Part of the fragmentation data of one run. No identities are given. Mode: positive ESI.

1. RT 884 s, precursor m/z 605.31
Ion m/z	I(rel)
321.2026	8
323.1765	8
421.3945	10
437.1174	11
448.1096	10
458.0569	8
479.1465	14
484.1930	7
485.2302	8
486.9666	10
492.0717	10
500.2551	9
514.1554	7
520.2024	11
520.9686	13
529.2180	11
530.0417	24
530.9539	23
532.1046	13
536.7582	7
537.7798	7
543.4132	6
544.4547	20
545.3171	100
546.3165	38
547.0666	17
558.2421	16
559.2318	10
560.3757	27
561.2656	22
572.4753	10
576.4913	19
577.3354	8
586.2476	30
587.1288	19
588.1381	6

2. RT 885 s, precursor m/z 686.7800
Ion m/z	I(rel)
372.1896	12
401.3120	16
415.4642	13
437.3127	18
457.5050	13
458.2467	12
496.2567	15
504.3480	30
511.1513	12
543.0336	18
546.5044	12
558.8075	18
559.5593	14
561.0477	66
562.5032	24
563.3107	30
570.9306	13
587.0861	28
597.3326	18
610.1616	19
611.3336	23
612.0147	17
616.1547	13
625.4568	15
626.5217	34
627.4128	100
628.4468	86
638.2363	12
639.3078	18
642.6168	19
656.1339	19
669.8591	20
674.0605	23

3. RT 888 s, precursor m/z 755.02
Ion m/z	I(rel)
482.2477	12
547.1754	23
563.1470	27
565.0443	13
571.0637	22
586.2094	13
593.0195	14
608.0617	22
612.1056	19
626.0657	14
629.5596	46
630.5828	47
631.4769	24
635.0306	18
641.8547	14
642.9943	13
648.3710	13
664.4148	14
666.4857	12
670.9630	32
673.0484	16
679.9932	13
681.8099	15
685.9144	20
693.5884	18
694.2964	22
694.9943	50
695.6318	100
707.9777	16
710.0358	18
711.2191	15
722.5704	13
726.3397	28
735.4930	26
736.6198	48
737.6548	26

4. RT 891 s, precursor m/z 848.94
Ion m/z	I(rel)
609.4420	7
663.5647	8
664.4655	11
670.8549	10
686.8390	13
701.1678	15
702.2084	10
703.3950	8
716.7233	8
721.2074	8
722.0844	8
723.4202	10
725.7238	11
733.0663	10
734.9883	9
758.7668	8
761.6150	7
764.1835	8
772.2812	8
775.0464	8
780.0457	14
780.9534	8
787.5880	31
788.3810	100
789.4308	31
790.6088	13
801.7363	11
803.5762	11
804.4009	15
805.2258	26
808.1067	7
818.0521	8
819.7068	23
829.8501	21
830.4594	8
832.9086	7

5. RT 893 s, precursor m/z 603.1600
Ion m/z	I(rel)
373.1042	7
402.2985	8
430.2210	14
439.1345	8
477.2740	14
478.4246	10
482.3575	14
483.8720	22
498.3762	41
499.6772	13
512.0070	8
513.1676	13
515.8799	8
518.2567	12
519.0741	7
520.0868	9
528.1543	45
529.1389	36
530.0366	30
530.7848	7
531.4355	8
533.7943	18
534.9155	9
542.0122	13
543.3117	100
544.1877	34
545.1890	33
546.1859	13
556.2761	29
558.1237	8
559.0070	12
560.4518	10
574.2883	46
584.2250	16
585.0420	12
586.0465	15

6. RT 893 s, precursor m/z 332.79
Ion m/z	I(rel)
119.1257	6
135.9635	7
147.0911	5
148.0606	11
148.9768	6
150.0732	13
151.0249	6
180.9013	84
186.1552	21
187.0278	63
206.2057	42
207.1873	60
208.1833	13
212.2453	11
214.1729	7
216.1060	9
218.7804	7
228.2004	9
228.9584	8
231.2869	12
261.1072	100
262.2475	8
264.2797	15
268.2779	6
269.0660	16
270.0897	7
273.0952	16
275.1959	21
286.1028	7
287.2914	15
292.0925	6
296.3080	21
305.2768	11
314.0034	31
315.1484	40
316.0071	11

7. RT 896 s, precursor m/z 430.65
Ion m/z	I(rel)
180.0583	2
180.9159	3
214.9931	2
240.0388	4
305.1399	8
306.2592	2
326.1135	15
327.1284	3
340.2045	5
358.1616	5
359.2769	2
371.2193	3
371.9973	5
390.9796	2
402.2037	100
403.2010	19
412.1956	3
413.3007	2

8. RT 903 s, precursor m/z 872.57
Ion m/z	I(rel)
548.2565	8
575.4502	13
588.6613	10
589.5823	17
590.4872	10
591.3530	16
603.2128	10
621.0592	12
629.1929	10
669.5768	9
679.6662	10
689.7242	37
703.1185	13
714.4575	9
717.0111	11
725.4633	18
746.2174	19
747.6830	17
754.3519	9
790.5690	9
804.7914	37
812.3112	100
813.1471	73
813.7921	27
814.4524	44
815.2301	10
824.8503	26
825.5138	9
826.1190	13
827.2860	19
828.4298	25
830.0994	10
843.2332	17
845.5424	34
853.7606	42
854.7709	8

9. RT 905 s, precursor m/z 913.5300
Ion m/z	I(rel)
486.0261	14
570.3090	13
615.2428	15
620.3849	30
621.4535	17
631.4356	17
642.8829	18
655.3263	16
662.8049	13
663.4079	24
714.3676	15
729.3796	21
730.6918	35
731.7825	15
733.9976	23
760.2655	36
787.6251	49
788.5306	15
790.7150	25
810.1438	31
837.9172	16
841.0104	23
842.0090	34
845.1804	20
853.4281	100
854.3438	48
855.3235	62
856.0671	21
867.7228	48
869.0457	24
870.9568	21
885.3927	21
887.4427	27
894.3071	34
895.5537	47
909.4491	31

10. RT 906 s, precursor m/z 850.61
Ion m/z	I(rel)
509.3695	18
666.4401	14
667.2490	15
668.4418	25
675.8518	13
680.2358	13
688.0707	33
689.1503	52
703.1543	14
703.8962	15
705.0624	20
724.8520	17
761.2576	19
764.1510	18
766.0271	14
766.8884	16
767.8920	14
774.1158	13
776.0842	20
777.1117	22
782.1837	14
789.0459	29
789.7454	22
790.3992	100
791.3405	91
792.5746	45
803.9977	29
805.0378	30
806.0415	50
807.1552	45
819.9149	16
824.2903	16
831.3279	46
832.4941	52
833.2687	23
834.1987	19

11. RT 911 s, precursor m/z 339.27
Ion m/z	I(rel)
125.0854	11
136.1552	6
140.1081	8
185.9881	25
187.1067	6
188.9845	8
191.0424	63
192.1383	63
193.0338	60
208.0361	11
209.2161	13
212.0118	6
221.9794	19
223.0936	30
234.0237	7
248.2206	7
251.2227	34
254.2788	10
257.0619	14
261.2659	16
268.1936	6
270.8323	13
277.0944	9
279.2969	41
280.0612	27
280.9734	16
292.3537	15
293.2715	9
294.0921	17
295.1343	9
303.2664	28
308.7563	23
312.1431	6
320.0359	30
321.3429	51
322.1495	100

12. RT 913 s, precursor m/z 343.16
Ion m/z	I(rel)
161.0997	14
170.0158	21
184.0752	14
190.8750	21
195.9628	35
197.0132	65
202.0829	19
204.2216	21
217.7642	31
227.9633	16
230.0344	19
232.0387	22
235.9612	13
240.2985	87
245.1190	17
253.0907	26
254.1513	23
255.2692	27
260.1002	17
267.2588	18
269.2271	13
270.2523	37
272.2886	26
276.0903	13
282.0166	13
283.3209	39
284.2952	64
296.1978	35
297.3045	31
301.3343	19
310.1780	58
311.1046	100
312.1686	64
324.0419	69
325.0502	71
326.0186	26

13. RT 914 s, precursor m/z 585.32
Ion m/z	I(rel)
275.9813	15
303.1819	89
314.2775	22
321.3013	15
362.1614	20
378.3813	17
401.3773	19
407.3200	15
418.9172	16
434.7157	14
437.3989	21
444.4214	16
450.8740	41
495.3376	24
496.9267	15
498.1560	17
501.0486	29
508.9437	14
510.3987	31
511.8823	24
513.2383	15
524.7650	40
525.5496	74
526.5210	20
527.3964	29
538.3685	44
539.3934	21
541.2428	46
549.3794	21
554.1569	15
555.2980	25
557.4407	41
566.4548	48
567.2803	100

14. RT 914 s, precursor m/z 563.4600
Ion m/z	I(rel)
226.2384	11
272.3328	9
311.2530	8
321.1652	51
322.3019	17
362.1135	9
376.6728	8
381.2905	14
392.3236	8
416.1549	11
417.2869	16
447.3936	29
463.2847	9
472.3420	9
475.2883	11
482.4590	12
483.4330	8
487.2383	27
488.3372	12
498.4487	7
501.2237	26
502.4460	19
503.2875	81
504.4166	35
505.4103	100
516.5450	10
518.2642	33
519.0027	9
520.1903	16
528.5114	8
535.3148	8
536.5049	8
537.1225	8
544.3986	31
545.5330	66
546.4095	49

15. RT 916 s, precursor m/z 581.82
Ion m/z	I(rel)
194.0377	18
243.0330	45
261.0729	14
294.1272	20
321.1805	22
331.3661	28
354.8364	24
391.3116	18
423.4354	13
435.2953	20
448.0956	12
453.5257	19
463.4309	18
469.4058	34
479.5435	15
490.8666	16
493.4712	13
495.2396	18
504.9231	13
506.0873	20
507.2629	15
509.3944	16
520.4435	24
522.0001	48
523.2199	35
524.6108	28
535.2098	43
537.1943	36
545.5603	18
549.4746	21
550.3981	16
551.4023	14
553.3262	18
562.5515	100
563.4172	39
564.3893	30

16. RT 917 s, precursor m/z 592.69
Ion m/z	I(rel)
305.1159	8
315.3181	15
321.0801	23
323.0760	26
335.3235	8
349.1006	9
403.2099	9
408.4039	11
419.3811	16
423.3739	18
435.4775	9
450.3056	9
460.3017	7
491.3592	16
502.7184	8
505.4801	13
515.3624	8
516.3115	9
517.4960	18
518.3062	30
519.3784	19
531.3507	25
532.3614	98
533.3141	100
534.5078	18
537.4821	11
545.5520	22
546.2487	10
547.5948	12
548.5114	14
549.3682	24
559.4550	22
560.2760	45
561.7471	22
573.2977	44
574.5112	49

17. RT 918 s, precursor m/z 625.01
Ion m/z	I(rel)
364.9751	12
461.1914	8
493.5207	9
501.2448	8
514.6943	7
525.9179	8
536.2753	8
537.4162	9
552.3359	14
553.1554	8
554.4614	7
560.1891	8
561.5000	8
563.4581	15
564.3752	23
564.9766	32
565.5774	12
566.2974	31
576.1916	7
578.6227	9
579.5272	10
581.3340	30
588.5438	11
591.7810	8
592.4180	7
593.6583	9
595.9897	10
598.5915	7
605.5447	18
606.4689	100
607.7403	13
623.2548	19

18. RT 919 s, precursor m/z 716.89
Ion m/z	I(rel)
326.2275	5
433.4984	7
434.3867	9
435.2646	5
533.3678	25
534.6121	9
545.4718	4
575.3118	4
576.2289	5
644.3903	5
656.6003	26
657.4070	100
658.3683	54
670.5112	5
671.3258	4
672.5493	5
681.0288	6
693.7849	5
695.8619	5
697.0455	4
697.8201	7
698.5273	5
699.4148	7
700.5833	4
703.7373	4

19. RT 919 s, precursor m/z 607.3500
Ion m/z	I(rel)
325.2691	8
423.3632	11
482.0462	6
488.2230	7
490.1189	7
494.2204	8
495.3370	7
515.6652	9
517.2609	8
531.5056	8
532.4448	29
538.3651	9
547.1539	100
548.3290	28
549.2578	28
560.3105	39
561.3658	15
562.2839	14
563.2070	10
565.4233	8
575.5804	8
585.2868	8
588.1506	29
589.5575	21
590.5494	11
591.2569	6
597.3375	7

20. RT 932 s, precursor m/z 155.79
Ion m/z	I(rel)
81.0881	3
92.9994	10
95.0791	11
97.0484	11
99.0005	4
109.0531	35
112.9302	3
119.0818	15
127.0398	6
137.1133	100
138.0645	7

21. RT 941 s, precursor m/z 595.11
Ion m/z	I(rel)
212.9409	13
403.1504	8
405.2020	20
411.3077	10
420.3674	7
423.6985	5
431.0283	21
432.2397	8
436.0288	5
448.0002	11
451.2544	8
452.4096	6
478.9702	6
492.5515	10
496.0306	7
507.3501	6
510.1716	8
511.4619	15
518.3618	6
520.0748	11
521.1150	10
533.1241	25
534.0445	17
535.2695	100
536.3601	16
537.2775	14
548.5107	11
549.7398	18
550.3848	6
550.9965	14
551.7809	11
562.4508	8
565.5989	5
576.1647	41
577.0398	8
577.7108	9

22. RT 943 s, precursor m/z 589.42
Ion m/z	I(rel)
363.1923	3
405.3959	3
419.2938	3
421.0281	4
423.0700	3
425.0753	4
426.1609	4
457.1731	3
460.1928	3
462.0832	2
463.1717	4
464.3780	7
465.5058	3
474.2954	4
476.9724	3
499.1330	5
500.3446	2
514.0938	7
514.9114	7
516.0514	4
517.1253	4
520.3564	3
527.4795	12
529.2003	100
530.1316	13
531.1089	8
542.4089	6
543.3553	3
544.2783	9
545.1050	8
546.7007	3
556.4027	4
558.5344	3
560.4475	3
570.0563	12
571.3743	13

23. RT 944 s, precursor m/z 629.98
Ion m/z	I(rel)
245.9174	12
321.1832	11
347.3336	9
390.2227	11
421.9420	9
439.0828	15
446.2520	11
465.0447	11
467.1845	11
498.0259	10
500.7195	10
501.8086	11
503.2782	9
504.5253	16
505.4954	100
516.9340	10
541.1130	9
544.9696	11
553.0005	30
554.0140	19
555.0487	54
556.0286	44
557.2115	10
562.1141	13
569.2691	51
570.1741	88
571.2921	66
572.4778	10
583.0541	24
584.1438	12
585.0519	22
586.2841	15
601.9717	11
610.9612	55
612.0361	44
613.0774	13

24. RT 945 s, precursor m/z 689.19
Ion m/z	I(rel)
504.5092	4
505.4240	11
506.4272	4
509.3115	3
527.2637	6
556.8770	2
563.3261	3
564.2881	3
565.3868	2
578.1031	4
604.0664	2
612.2004	4
613.0512	3
614.0773	7
615.0333	4
616.0063	7
627.2845	4
628.4515	39
629.2841	100
630.3116	38
631.2744	5
643.1704	2
643.9410	3
644.9672	6
646.1316	2
669.8195	4
670.6059	7
671.6992	4

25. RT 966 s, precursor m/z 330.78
Ion m/z	I(rel)
104.1295	13
121.1576	6
135.0514	6
149.1934	5
175.0404	4
199.1089	3
216.9522	3
233.1842	4
253.0342	100
254.9129	30
261.1874	8
312.3672	35
313.2182	13

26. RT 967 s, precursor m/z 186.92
Ion m/z	I(rel)
87.9095	3
98.8900	6
111.0851	5
130.0069	2
150.9936	7
155.1698	17
169.0621	100
170.1257	22

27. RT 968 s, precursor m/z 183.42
Ion m/z	I(rel)
95.0281	7
99.0216	3
102.0534	6
105.0590	34
106.0649	4
111.0546	4
123.0883	17
126.9776	17
137.1089	17
138.0022	9
139.0892	3
141.1321	4
147.0421	6
148.1141	4
154.9882	100
156.1287	2
165.1787	87
166.0560	5

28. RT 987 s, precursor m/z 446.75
Ion m/z	I(rel)
142.9433	4
196.8311	5
202.9241	3
229.2344	5
263.1374	4
271.3207	8
288.9598	8
308.9564	4
310.2159	3
314.6768	5
316.0789	5
322.2490	6
329.2935	6
330.3698	3
341.2783	4
342.0139	9
342.8553	7
356.2397	4
360.1484	5
364.2169	3
373.9924	4
377.6808	13
387.2126	6
388.0747	22
400.2172	28
401.0941	7
403.8738	8
410.4340	3
418.1391	10
419.2043	16
420.3865	15
427.1888	5
428.3921	17
429.4465	29
430.1032	95
431.1449	100

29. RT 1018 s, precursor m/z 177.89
Ion m/z	I(rel)
59.0482	2
81.0547	17
88.9697	10
94.9869	46
101.0987	3
109.1303	22
116.1236	3
120.1219	3
121.0877	100
122.1519	15
122.9745	2
129.0861	3
131.1344	5
135.1634	39
136.1091	6
149.0676	96
150.1671	5
159.1045	78
160.1679	4
161.2025	11

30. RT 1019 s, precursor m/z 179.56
Ion m/z	I(rel)
81.0859	7
94.9923	4
99.0853	4
104.9723	62
119.1006	4
136.9607	28
151.1012	2
161.1837	100
166.9181	2

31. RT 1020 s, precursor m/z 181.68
Ion m/z	I(rel)
84.9892	2
96.9153	3
99.9712	4
105.1290	3
107.0720	6
109.1379	3
121.1217	7
123.0400	48
125.0546	5
135.1448	12
135.8739	4
139.1191	15
153.1045	5
154.1537	5
163.0883	100
164.1235	21
165.1870	5

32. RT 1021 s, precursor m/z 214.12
Ion m/z	I(rel)
113.0219	7
117.1275	4
118.0346	4
124.8640	7
134.8924	3
137.0303	3
141.1018	2
142.1073	6
146.0060	2
151.9779	13
153.9570	20
155.0820	14
167.9041	3
170.1562	10
171.9487	7
177.9852	2
180.2249	6
181.1033	7
186.1857	4
195.1530	39
196.1455	100
199.2251	3

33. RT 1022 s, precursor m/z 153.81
Ion m/z	I(rel)
71.0316	12
71.9700	7
78.9850	2
80.9862	5
93.0371	25
94.9872	29
96.9870	12
107.0201	24
109.1181	21
111.0450	14
120.9150	2
125.1156	31
126.1114	4
135.0250	70
135.9641	100

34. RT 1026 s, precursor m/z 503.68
Ion m/z	I(rel)
296.2123	7
321.2960	10
347.0561	7
356.0888	8
357.1839	10
358.0408	8
367.0522	7
376.0765	13
377.0818	9
379.2956	20
380.2162	10
391.1118	15
401.9096	8
413.0771	7
414.1491	7
419.0597	14
420.0665	8
429.0402	20
429.9527	16
431.1109	15
435.0684	15
436.1467	9
443.2747	100
444.2081	49
445.1273	90
446.1923	22
447.1354	8
457.0173	24
458.0581	21
458.9863	25
460.1690	25
461.1859	13
473.1293	11
484.4153	32
485.1909	51
486.1734	39

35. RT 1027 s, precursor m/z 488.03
Ion m/z	I(rel)
178.9958	12
191.1846	14
217.2407	28
246.1850	25
256.0114	12
303.0840	24
304.2735	9
314.3038	10
320.0944	7
321.1389	9
322.0714	5
356.1530	13
364.2712	53
369.2155	31
371.1627	23
379.4586	33
397.4186	8
415.5033	41
417.3564	36
419.2428	11
425.2522	7
427.1748	17
429.0967	20
430.3373	16
431.1224	13
440.1234	12
441.4777	32
443.2551	11
451.7337	11
453.4615	50
455.3532	48
462.2802	30
469.1738	63
469.9274	8
470.5341	100
471.5660	57

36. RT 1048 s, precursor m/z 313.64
Ion m/z	I(rel)
90.8719	8
91.8649	6
130.9500	12
142.8160	11
149.0603	60
150.1180	7
159.2027	7
162.9937	9
169.0468	11
180.7816	3
183.1404	25
194.0182	6
195.1403	4
204.9697	100
205.9036	3
208.8712	6
213.2272	6
214.0964	3
222.1731	8
237.2089	7
239.0188	16
243.0986	5
245.0535	3
245.7501	3
251.1968	5
257.2051	45
258.3102	7
263.1528	8
267.2115	21
281.0701	15
285.0966	2
311.9782	5

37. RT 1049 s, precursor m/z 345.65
Ion m/z	I(rel)
165.9408	46
180.9385	15
182.0210	14
187.0728	26
197.0780	23
199.0361	37
202.8082	17
216.0959	10
218.9956	9
226.8269	9
228.2384	14
230.1203	31
240.0644	10
241.0522	11
251.0174	27
255.0071	9
259.8722	28
264.0166	26
268.1348	9
272.0727	15
277.2371	11
278.1631	36
279.2428	20
285.0735	59
287.2039	44
289.3553	15
299.7276	51
301.3177	14
304.3618	29
304.9667	27
307.1098	20
309.2687	19
318.1122	15
319.2661	16
327.0781	100
328.1515	30

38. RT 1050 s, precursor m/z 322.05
Ion m/z	I(rel)
149.0983	26
169.2046	26
180.9372	4
185.9937	8
189.0380	10
207.2567	38
224.9963	8
230.2815	23
233.8801	27
250.9756	16
262.1855	6
263.2207	12
276.1210	33
285.7631	34
295.0134	21
304.7667	100

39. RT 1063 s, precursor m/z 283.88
Ion m/z	I(rel)
95.1179	13
104.8567	14
109.0414	7
137.0125	15
138.9279	22
141.1278	13
165.1080	56
167.0244	9
169.8318	30
173.1055	6
178.8971	16
184.9036	16
186.9477	15
193.1223	10
196.9629	8
200.1469	6
205.0301	13
207.9839	8
210.1044	16
213.1759	28
215.0756	16
218.9137	16
221.2408	8
225.0542	39
230.0913	5
237.0438	8
238.1382	67
240.1699	64
250.9820	8
254.2149	11
256.1525	17
257.0387	37
264.9377	36
266.3167	61
267.2005	100
270.0905	32

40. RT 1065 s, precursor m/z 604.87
Ion m/z	I(rel)
305.3699	9
321.2327	24
322.0933	10
347.3840	16
377.2197	10
437.2537	18
463.2550	10
473.5589	9
479.7225	11
503.5231	9
516.0861	10
516.7025	9
517.4089	12
531.3352	17
532.4612	15
537.1624	9
543.3015	34
544.4077	43
545.3999	100
546.4594	23
547.5582	12
557.6873	24
558.4559	19
559.3789	23
560.2898	12
561.2933	13
572.3298	11
574.6049	10
575.4965	12
576.1708	11
577.3167	19
585.4592	55
586.6781	79
587.6737	57
594.0163	13

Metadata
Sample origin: Mus musculus
Acquired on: LTQ FT
Study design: Mouse embryo tissue sections at embryonic day 12.5 or 15.5 were analysed by nanoDESI mass spectrometry with data-dependent MS/MS. Different embryonic regions (spinal cord, motor pool, limb, abdomen, trunk) and solvents were sampled, covering phospholipids and small metabolites.
Run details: material: spinal cord tissue section
Title: mouse embryo tissue section nanoDESI data dependent collection
